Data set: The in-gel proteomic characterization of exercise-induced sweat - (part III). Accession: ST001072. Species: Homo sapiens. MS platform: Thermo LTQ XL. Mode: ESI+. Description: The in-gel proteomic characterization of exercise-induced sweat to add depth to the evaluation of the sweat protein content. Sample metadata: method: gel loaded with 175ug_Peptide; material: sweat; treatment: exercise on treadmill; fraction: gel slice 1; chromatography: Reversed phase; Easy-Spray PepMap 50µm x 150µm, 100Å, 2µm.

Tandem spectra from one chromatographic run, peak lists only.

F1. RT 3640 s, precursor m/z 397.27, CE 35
mass/charge|I(rel)
190.98|68
266.75|79
284.28|83
299.06|71
305.39|66
313.83|59
323.23|63
325.35|98
339.13|120
349.23|80
350.62|63
352.70|165
353.47|119
354.32|70
356.29|72
368.49|67
369.10|255
376.55|67
377.40|161
378.35|296
379.23|1000
380.15|119

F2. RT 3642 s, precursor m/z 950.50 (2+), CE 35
mass/charge|I(rel)
365.21|183
581.71|163
638.18|272
694.29|416
695.57|166
767.94|162
842.10|210
863.23|213
864.38|235
877.17|260
878.19|277
888.91|159
906.20|221
908.83|261
914.74|153
921.33|369
922.95|222
931.88|1000
932.56|381
933.32|337
937.94|280
1274.92|188

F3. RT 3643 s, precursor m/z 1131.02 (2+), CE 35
mass/charge|I(rel)
719.11|241
803.20|262
840.71|200
883.87|457
904.15|286
916.48|214
959.05|312
1015.89|833
1024.86|265
1028.01|275
1054.39|207
1058.35|318
1085.93|362
1101.07|590
1102.69|315
1112.42|713
1113.41|1000
1173.51|483
1175.12|197
1377.12|306
1422.17|395
1568.51|216

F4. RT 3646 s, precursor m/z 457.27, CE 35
mass/charge|I(rel)
314.83|58
336.59|81
352.97|88
368.11|59
370.15|154
379.05|100
382.78|165
385.47|69
387.50|187
394.66|96
395.89|91
397.11|88
398.04|157
403.11|70
411.03|92
413.44|126
415.96|239
429.14|209
430.17|87
437.22|187
438.87|1000
439.90|360

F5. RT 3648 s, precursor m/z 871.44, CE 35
mass/charge|I(rel)
383.02|177
384.31|97
577.63|89
608.31|119
626.30|177
673.58|102
707.36|184
725.32|860
743.39|111
780.16|146
808.95|95
809.88|139
810.96|127
825.50|498
827.31|106
829.48|137
835.03|269
846.36|94
852.46|359
853.36|1000
854.32|130
855.65|194

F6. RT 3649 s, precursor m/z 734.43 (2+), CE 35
mass/charge|I(rel)
542.30|232
552.77|149
597.73|227
602.66|174
614.32|196
636.22|150
640.48|203
645.22|217
647.39|166
662.39|202
665.81|151
675.29|224
678.06|176
685.89|190
687.87|166
698.29|378
714.21|239
716.05|1000
717.03|440
717.70|232
1037.07|166
1175.12|218

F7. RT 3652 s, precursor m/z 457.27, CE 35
mass/charge|I(rel)
153.38|107
196.04|76
287.42|106
300.93|77
339.31|65
372.16|61
386.79|133
395.07|102
397.30|92
410.98|114
414.57|81
415.76|112
417.08|101
428.37|62
429.13|188
430.21|79
437.17|105
438.50|231
439.21|1000
440.31|165
448.95|89
457.06|74

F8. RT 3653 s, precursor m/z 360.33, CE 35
mass/charge|I(rel)
213.04|49
214.93|164
217.05|44
237.02|49
264.37|69
278.21|89
287.68|61
292.94|91
299.15|61
314.02|45
317.00|124
318.25|122
318.95|326
324.23|85
331.05|86
332.37|251
333.28|116
340.17|75
341.12|57
342.12|1000
343.24|248
343.93|44

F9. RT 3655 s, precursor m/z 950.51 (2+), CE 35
mass/charge|I(rel)
581.42|734
611.32|350
639.12|301
680.35|339
694.25|678
695.03|938
767.85|582
768.51|378
793.80|237
841.62|481
863.36|397
877.59|746
914.46|400
915.45|250
931.95|983
932.75|700
933.59|254
935.09|353
964.23|263
1359.91|236
1507.79|254
1535.12|1000

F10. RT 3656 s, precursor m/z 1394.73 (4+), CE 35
mass/charge|I(rel)
1235.39|110
1285.45|98
1319.76|211
1320.85|96
1340.79|107
1370.19|83
1374.40|164
1376.52|87
1378.66|1000
1379.44|341
1414.08|88
1445.55|113
1480.61|148
1485.65|126
1486.68|112
1523.38|117
1545.89|90
1578.46|142
1580.95|84
1599.92|282
1637.92|115
1638.75|172

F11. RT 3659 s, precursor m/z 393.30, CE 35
mass/charge|I(rel)
167.03|89
197.21|92
279.24|116
281.12|386
286.95|70
293.25|105
308.72|88
310.95|85
344.88|80
347.34|117
348.70|142
349.79|170
351.93|231
353.02|68
363.92|78
364.83|175
365.51|122
366.19|81
373.02|267
374.49|292
375.21|1000
376.29|135

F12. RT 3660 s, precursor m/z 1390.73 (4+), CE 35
mass/charge|I(rel)
951.42|538
1201.63|878
1202.92|488
1315.87|656
1325.36|337
1343.48|565
1344.32|316
1437.46|311
1438.22|848
1480.71|1000
1505.63|379
1506.57|309
1543.44|311
1555.32|379
1556.30|391
1561.30|594
1562.46|494
1594.59|356
1632.45|585
1633.33|526
1671.96|316
1829.76|317

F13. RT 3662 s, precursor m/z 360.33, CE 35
mass/charge|I(rel)
212.03|153
213.13|81
216.04|130
217.18|78
229.23|65
245.21|59
247.11|62
251.16|58
262.12|55
288.14|95
303.81|130
314.26|152
316.21|75
317.04|201
318.95|255
324.90|122
328.11|92
332.04|211
333.07|152
341.46|76
342.13|1000
343.18|427

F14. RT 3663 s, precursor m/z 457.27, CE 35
mass/charge|I(rel)
227.00|112
297.91|95
327.01|83
328.05|82
331.12|74
373.26|70
384.16|130
385.34|127
389.12|117
394.12|77
398.09|128
410.81|97
411.54|85
413.33|289
414.18|102
416.19|298
421.03|135
427.66|72
429.23|246
438.62|232
439.35|1000
440.37|83

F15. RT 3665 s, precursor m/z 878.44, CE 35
mass/charge|I(rel)
551.39|75
650.88|71
664.15|73
666.49|76
732.75|61
749.39|60
761.47|204
765.53|311
779.52|146
813.11|58
813.90|63
816.97|67
832.97|126
833.58|197
834.46|63
842.98|62
843.89|65
849.48|77
850.55|457
859.52|240
860.42|1000
861.40|781

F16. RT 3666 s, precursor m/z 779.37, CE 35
mass/charge|I(rel)
252.04|72
437.28|153
480.23|163
533.51|81
534.21|96
551.25|280
591.30|90
593.12|68
609.48|89
632.58|102
647.32|116
649.50|80
662.57|81
664.52|441
666.45|455
733.34|113
734.68|128
744.47|87
751.41|439
758.94|110
761.23|1000
762.36|840

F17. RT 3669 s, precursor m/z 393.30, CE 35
mass/charge|I(rel)
281.23|955
321.11|88
321.92|201
324.24|91
324.93|138
329.80|99
337.21|92
347.24|207
348.41|118
349.24|180
350.11|113
351.35|115
352.07|194
353.15|88
364.12|85
365.10|432
365.93|87
369.59|90
372.99|312
374.50|657
375.25|1000
376.29|446

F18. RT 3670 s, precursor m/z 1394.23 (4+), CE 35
mass/charge|I(rel)
991.73|105
1266.56|154
1299.84|101
1343.47|240
1358.73|98
1370.19|153
1374.28|375
1375.05|141
1378.26|139
1378.99|1000
1446.37|106
1464.44|200
1485.92|217
1523.08|137
1560.92|130
1599.44|207
1600.45|147
1616.85|158
1621.92|130
1638.31|215
1829.87|186
1944.30|94

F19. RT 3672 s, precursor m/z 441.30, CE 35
mass/charge|I(rel)
227.05|104
259.02|111
276.95|80
309.03|104
315.00|267
329.45|82
342.25|126
350.93|87
366.86|223
367.56|100
369.16|89
379.19|100
395.16|144
397.13|105
399.98|104
400.77|94
412.57|186
413.41|281
420.64|269
422.54|549
423.23|1000
424.28|223

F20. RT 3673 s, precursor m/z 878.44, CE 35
mass/charge|I(rel)
551.32|162
579.33|79
651.51|94
664.36|73
666.30|71
692.53|92
733.29|83
748.37|88
761.28|168
765.42|643
779.39|146
813.61|77
824.46|72
832.63|69
833.43|235
841.55|74
843.39|175
850.40|681
859.79|592
860.73|1000
861.51|669
865.26|71

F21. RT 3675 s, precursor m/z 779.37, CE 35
mass/charge|I(rel)
437.55|122
480.19|222
506.47|95
551.44|311
603.61|97
609.48|102
619.39|104
646.34|120
647.40|228
664.37|503
665.09|127
666.35|566
707.51|121
716.68|94
733.61|104
734.48|223
743.26|236
744.46|174
751.53|406
760.56|345
761.40|802
762.40|1000

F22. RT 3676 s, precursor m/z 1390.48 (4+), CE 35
mass/charge|I(rel)
1045.78|264
1201.58|264
1316.04|442
1322.24|296
1343.41|596
1344.36|549
1363.62|275
1367.31|358
1369.69|346
1372.46|334
1429.41|291
1437.45|318
1480.50|385
1505.67|416
1523.48|261
1544.08|366
1557.04|282
1561.61|1000
1632.69|494
1633.30|362
1669.58|319
1728.33|327

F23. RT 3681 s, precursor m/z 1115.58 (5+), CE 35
mass/charge|I(rel)
1043.35|219
1053.16|232
1072.98|251
1074.69|217
1095.94|210
1097.01|234
1099.06|310
1099.86|696
1103.02|1000
1103.64|757
1176.20|200
1184.07|244
1200.35|336
1224.76|284
1229.03|298
1256.85|350
1257.71|330
1268.98|260
1285.37|270
1294.71|229
1343.23|210
1343.91|394

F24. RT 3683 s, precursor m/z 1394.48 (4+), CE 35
mass/charge|I(rel)
1120.70|86
1320.32|104
1343.55|119
1344.46|78
1374.30|355
1375.18|103
1376.55|112
1377.66|99
1378.98|1000
1445.93|137
1464.56|121
1485.83|116
1486.63|117
1528.94|122
1565.07|127
1566.88|214
1599.59|89
1600.36|148
1616.88|91
1637.84|100
1649.39|80
1830.18|92

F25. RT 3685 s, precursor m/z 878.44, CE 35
mass/charge|I(rel)
551.30|161
650.58|99
651.40|79
664.35|80
675.53|87
749.71|68
761.31|122
763.53|92
764.75|189
765.56|254
779.63|205
816.64|61
832.28|168
833.38|195
834.15|58
842.21|111
843.60|72
850.03|187
850.67|324
859.48|283
860.50|1000
861.42|804

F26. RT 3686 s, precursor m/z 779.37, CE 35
mass/charge|I(rel)
352.22|99
437.38|135
480.35|315
534.30|93
551.37|274
591.25|82
646.45|93
647.44|182
648.39|85
664.47|386
665.92|207
666.57|177
718.42|69
734.04|127
734.74|72
743.52|118
744.54|133
751.38|441
760.65|369
761.44|1000
762.47|844
769.61|77

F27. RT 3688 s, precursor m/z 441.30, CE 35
mass/charge|I(rel)
227.20|101
303.24|77
315.25|561
326.57|130
327.78|92
335.29|83
369.16|151
370.09|112
384.27|99
385.13|236
395.18|129
396.26|121
397.05|131
398.44|81
400.01|224
405.75|163
408.14|82
412.27|90
413.26|228
421.29|124
422.83|1000
424.16|514

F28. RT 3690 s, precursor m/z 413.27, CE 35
mass/charge|I(rel)
189.18|85
249.20|76
267.15|109
284.77|42
301.25|286
314.14|37
324.25|107
325.20|81
339.40|37
341.07|41
354.83|48
367.72|40
369.00|99
371.97|44
376.47|117
377.24|103
384.37|139
385.36|208
394.39|173
395.14|1000
396.08|187
413.44|45

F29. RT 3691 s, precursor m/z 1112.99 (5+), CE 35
mass/charge|I(rel)
928.05|260
945.57|234
951.48|332
959.22|275
990.14|261
1001.53|234
1052.67|252
1053.91|291
1064.26|266
1070.64|233
1083.32|350
1090.54|234
1094.31|1000
1095.36|371
1098.62|261
1196.43|262
1224.64|227
1225.31|430
1252.98|387
1281.73|296
1296.92|235
1344.01|331

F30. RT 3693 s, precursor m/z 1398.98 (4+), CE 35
mass/charge|I(rel)
664.26|296
967.28|263
1201.81|380
1293.53|247
1324.23|251
1328.17|379
1348.59|521
1349.92|396
1380.20|305
1453.73|374
1491.18|351
1534.60|855
1548.69|350
1554.48|385
1580.56|262
1592.92|429
1605.22|1000
1643.58|530
1671.56|288
1681.07|422
1933.22|262
1934.12|264

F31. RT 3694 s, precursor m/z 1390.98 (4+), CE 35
mass/charge|I(rel)
1120.97|309
1335.08|338
1336.00|341
1343.22|609
1344.21|377
1352.44|345
1354.10|566
1372.49|633
1373.29|456
1437.11|385
1438.07|551
1480.70|696
1485.69|301
1552.09|354
1555.57|322
1561.66|702
1572.87|276
1594.66|1000
1627.39|457
1632.94|548
1670.93|313
1682.03|349

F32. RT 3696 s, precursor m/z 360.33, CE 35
mass/charge|I(rel)
176.15|55
217.23|96
262.19|78
288.07|87
293.10|48
297.87|59
301.20|111
303.46|49
312.30|64
314.37|100
316.37|72
317.16|70
318.68|220
319.72|71
324.28|49
327.43|61
331.49|116
332.34|85
340.13|58
341.44|80
342.12|1000
343.07|349

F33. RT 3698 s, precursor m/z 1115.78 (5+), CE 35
mass/charge|I(rel)
927.09|449
936.99|274
1056.37|401
1069.11|337
1072.43|366
1097.40|515
1099.09|274
1099.78|863
1103.07|1000
1103.73|389
1175.58|334
1200.54|302
1209.28|265
1213.34|318
1228.82|748
1229.47|265
1257.35|419
1267.04|327
1269.90|411
1285.51|404
1334.56|365
1445.48|307

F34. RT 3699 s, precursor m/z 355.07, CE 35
mass/charge|I(rel)
208.25|20
225.10|31
226.14|40
242.82|40
253.65|40
266.95|1000
281.11|21
284.92|166
295.07|29
309.31|32
311.05|46
313.34|20
313.98|27
318.38|20
319.15|29
326.34|26
327.42|47
335.55|40
336.46|79
337.09|301
338.08|57
339.11|29

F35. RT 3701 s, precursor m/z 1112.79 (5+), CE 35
mass/charge|I(rel)
945.19|303
948.54|229
959.16|266
976.60|239
998.18|251
1066.81|383
1068.11|375
1070.75|361
1076.32|431
1086.10|333
1093.87|1000
1094.71|461
1095.40|225
1099.08|312
1100.27|383
1158.86|247
1180.15|377
1196.76|250
1229.88|268
1230.84|226
1343.24|321
1394.38|229

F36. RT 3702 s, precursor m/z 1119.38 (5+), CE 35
mass/charge|I(rel)
932.42|329
963.65|431
966.97|375
969.68|688
1026.64|372
1055.59|449
1072.83|980
1074.83|359
1084.26|538
1087.31|662
1091.44|347
1092.14|562
1099.98|464
1100.79|1000
1102.36|581
1179.34|329
1204.64|649
1217.01|358
1224.24|334
1274.79|397
1343.53|500
1454.37|522

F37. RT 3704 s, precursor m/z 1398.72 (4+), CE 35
mass/charge|I(rel)
967.55|358
1238.60|339
1262.02|381
1284.65|455
1294.49|337
1303.84|285
1334.57|372
1335.19|381
1351.83|345
1362.49|344
1377.69|1000
1379.16|315
1380.52|469
1491.10|656
1515.78|289
1516.87|339
1566.78|364
1637.55|423
1638.27|366
1643.97|369
1680.93|696
1713.70|356

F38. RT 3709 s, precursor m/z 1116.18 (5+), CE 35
mass/charge|I(rel)
779.63|192
844.99|217
1039.46|151
1044.04|156
1056.06|203
1097.63|477
1099.77|625
1103.33|1000
1130.98|155
1183.96|164
1184.86|160
1200.45|248
1201.45|175
1210.07|190
1229.54|224
1230.27|154
1234.99|174
1285.79|304
1334.90|222
1343.39|178
1344.21|153
1445.75|175

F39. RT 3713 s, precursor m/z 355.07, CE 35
mass/charge|I(rel)
199.02|51
241.11|16
242.98|274
254.60|16
260.88|17
267.01|1000
267.73|22
284.93|195
295.48|34
310.34|17
310.94|40
311.75|28
313.10|35
313.99|74
318.84|48
319.62|20
326.97|60
334.94|38
336.88|545
338.10|84
339.20|17
354.75|80

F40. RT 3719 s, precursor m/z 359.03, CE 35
mass/charge|I(rel)
212.26|20
229.07|21
269.43|26
270.16|32
270.99|63
301.11|21
305.10|22
312.86|30
314.20|26
314.94|54
315.82|25
317.74|91
318.76|31
323.09|62
326.76|40
329.68|31
331.13|72
338.79|66
340.86|1000
342.17|156
347.03|21
356.88|21

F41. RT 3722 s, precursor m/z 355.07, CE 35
mass/charge|I(rel)
199.09|43
226.18|15
243.01|276
257.96|13
260.90|20
267.07|1000
282.80|14
284.88|116
286.97|14
295.04|12
308.83|34
310.94|68
312.09|15
313.77|100
314.47|12
327.02|46
334.83|46
336.08|38
336.87|478
337.73|62
339.00|30
354.92|70

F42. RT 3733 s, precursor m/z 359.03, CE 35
mass/charge|I(rel)
227.24|13
251.81|20
269.02|51
270.09|24
270.97|12
284.95|14
288.82|13
300.08|17
301.11|19
314.98|36
316.89|26
317.89|144
322.93|54
323.88|13
326.97|22
331.08|29
332.96|17
335.62|19
338.80|31
340.87|1000
341.83|64
359.05|34

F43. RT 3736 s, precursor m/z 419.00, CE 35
mass/charge|I(rel)
324.84|68
330.00|31
331.03|19
358.97|30
360.11|19
372.88|20
374.84|56
375.86|41
377.14|44
377.87|69
380.93|44
382.25|20
382.92|97
383.82|43
390.29|25
392.97|28
398.98|43
400.28|160
400.91|1000
401.81|118
402.98|157
418.65|107

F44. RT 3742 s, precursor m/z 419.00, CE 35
mass/charge|I(rel)
289.79|15
293.86|16
324.94|41
329.14|56
329.93|43
331.56|16
360.81|19
365.83|13
375.02|57
375.97|15
377.86|33
379.22|31
380.97|28
381.88|26
382.89|189
383.82|28
390.62|30
398.92|65
400.91|1000
401.85|110
403.16|101
418.82|81

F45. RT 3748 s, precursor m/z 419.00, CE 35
mass/charge|I(rel)
292.74|21
329.17|19
330.13|32
355.99|20
363.13|17
372.72|22
374.93|34
375.96|27
377.10|28
377.89|76
380.87|77
382.06|58
382.91|150
383.83|45
390.27|36
391.20|29
398.87|43
400.78|1000
401.75|148
402.99|89
404.69|30
418.84|156

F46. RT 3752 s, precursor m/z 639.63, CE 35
mass/charge|I(rel)
311.12|278
328.93|112
371.22|163
387.19|63
545.89|64
553.58|50
559.29|62
575.97|51
576.69|61
592.78|160
598.50|61
600.80|86
602.80|276
603.86|143
608.49|51
610.56|62
611.54|53
619.56|81
620.62|738
621.70|1000
622.70|64
639.63|115

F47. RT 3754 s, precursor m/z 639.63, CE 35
mass/charge|I(rel)
311.30|272
329.11|84
371.09|90
387.19|130
524.75|82
545.38|68
565.78|52
577.07|73
592.61|163
593.52|156
598.78|53
601.04|74
601.97|63
602.73|160
603.71|296
610.47|61
611.78|87
618.74|114
620.61|1000
621.60|831
622.62|113
639.67|130

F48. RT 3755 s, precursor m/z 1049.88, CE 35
mass/charge|I(rel)
339.34|123
469.22|76
525.41|194
554.54|72
651.77|77
764.38|91
776.20|91
795.19|583
795.83|569
911.25|89
914.82|88
923.78|82
924.57|84
938.49|228
968.17|110
969.48|104
1003.62|301
1009.83|108
1013.44|151
1031.56|269
1033.15|375
1033.92|1000

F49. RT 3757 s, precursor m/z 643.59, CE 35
mass/charge|I(rel)
549.03|78
549.91|86
569.80|45
570.93|45
579.83|59
581.12|65
583.52|41
588.75|58
596.64|175
597.80|190
599.78|80
604.72|45
606.10|116
606.98|352
607.84|242
613.91|41
614.87|46
622.93|187
624.72|1000
625.74|699
626.69|41
643.81|101

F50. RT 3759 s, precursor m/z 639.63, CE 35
mass/charge|I(rel)
311.14|100
371.22|60
482.81|58
524.65|75
525.73|77
545.81|79
564.84|87
575.52|60
585.30|57
592.78|217
593.85|171
595.83|57
600.90|140
602.83|220
603.65|146
610.88|63
618.75|61
619.64|135
620.81|1000
621.77|903
622.50|119
639.58|337

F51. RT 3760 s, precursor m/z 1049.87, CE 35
mass/charge|I(rel)
664.11|68
693.09|94
719.99|161
775.64|79
795.56|335
836.77|73
863.54|69
878.47|89
904.57|118
910.46|85
913.92|117
915.72|74
961.71|88
986.19|80
1003.28|322
1012.53|98
1013.61|100
1021.10|126
1029.24|120
1031.29|590
1032.20|146
1033.88|1000

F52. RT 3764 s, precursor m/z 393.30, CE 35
mass/charge|I(rel)
299.02|23
302.74|16
312.71|17
323.00|17
334.95|21
347.00|16
348.72|68
349.87|53
350.81|20
352.04|44
352.95|30
356.90|72
357.83|41
364.14|21
365.01|24
365.86|21
372.84|24
374.77|1000
375.89|227
390.64|28
391.72|17
393.64|35

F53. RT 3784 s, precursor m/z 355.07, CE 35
mass/charge|I(rel)
241.05|12
260.82|21
266.96|1000
269.01|14
270.72|10
284.19|25
284.93|109
295.11|13
310.97|46
313.87|38
318.89|32
323.65|11
326.99|22
327.82|14
329.94|11
334.92|26
336.76|512
337.79|78
339.01|60
355.00|84

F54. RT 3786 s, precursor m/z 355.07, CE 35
mass/charge|I(rel)
260.95|19
267.00|1000
268.92|16
284.94|118
310.88|31
312.07|21
313.21|14
316.68|10
318.90|22
320.02|10
322.81|16
324.90|12
327.82|34
334.88|25
336.85|538
337.86|75
339.00|44
344.77|11
354.86|68

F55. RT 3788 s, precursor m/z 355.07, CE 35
mass/charge|I(rel)
260.97|16
267.01|1000
267.82|13
268.94|26
285.00|167
292.44|10
310.92|28
313.84|16
323.13|20
326.98|22
334.91|11
336.83|521
337.84|67
339.04|67
354.92|81

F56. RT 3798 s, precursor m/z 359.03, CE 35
mass/charge|I(rel)
264.82|17
268.86|22
269.99|53
278.92|26
286.77|13
296.99|18
312.90|18
314.81|57
316.22|17
317.84|23
322.83|36
323.69|25
326.59|15
327.37|14
331.13|36
331.76|15
332.99|14
339.03|29
340.90|1000
341.81|172
342.76|46
358.72|113

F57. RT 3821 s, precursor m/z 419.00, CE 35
mass/charge|I(rel)
324.91|18
329.02|19
330.09|17
331.05|17
358.67|13
360.87|13
372.87|15
374.74|35
375.63|13
377.91|13
380.93|23
382.79|73
383.86|18
388.86|15
390.89|33
392.09|15
399.36|24
400.87|1000
401.89|45
402.89|136
409.31|15
418.75|83

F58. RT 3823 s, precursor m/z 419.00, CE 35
mass/charge|I(rel)
324.96|29
328.84|34
330.02|12
330.98|26
344.71|15
346.77|11
356.66|12
357.44|22
360.00|10
361.07|10
372.82|24
374.71|42
375.68|19
377.64|19
382.07|15
382.97|31
390.55|29
398.88|42
400.82|1000
401.68|104
402.99|80
418.68|125

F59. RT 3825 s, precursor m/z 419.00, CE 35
mass/charge|I(rel)
325.06|38
329.13|22
330.07|11
331.10|19
347.08|31
348.92|10
354.92|22
356.89|11
360.95|15
361.88|19
371.89|11
374.98|46
378.01|13
382.87|28
383.81|16
390.91|23
391.90|13
400.87|1000
401.87|65
403.04|112
416.93|18
418.70|133
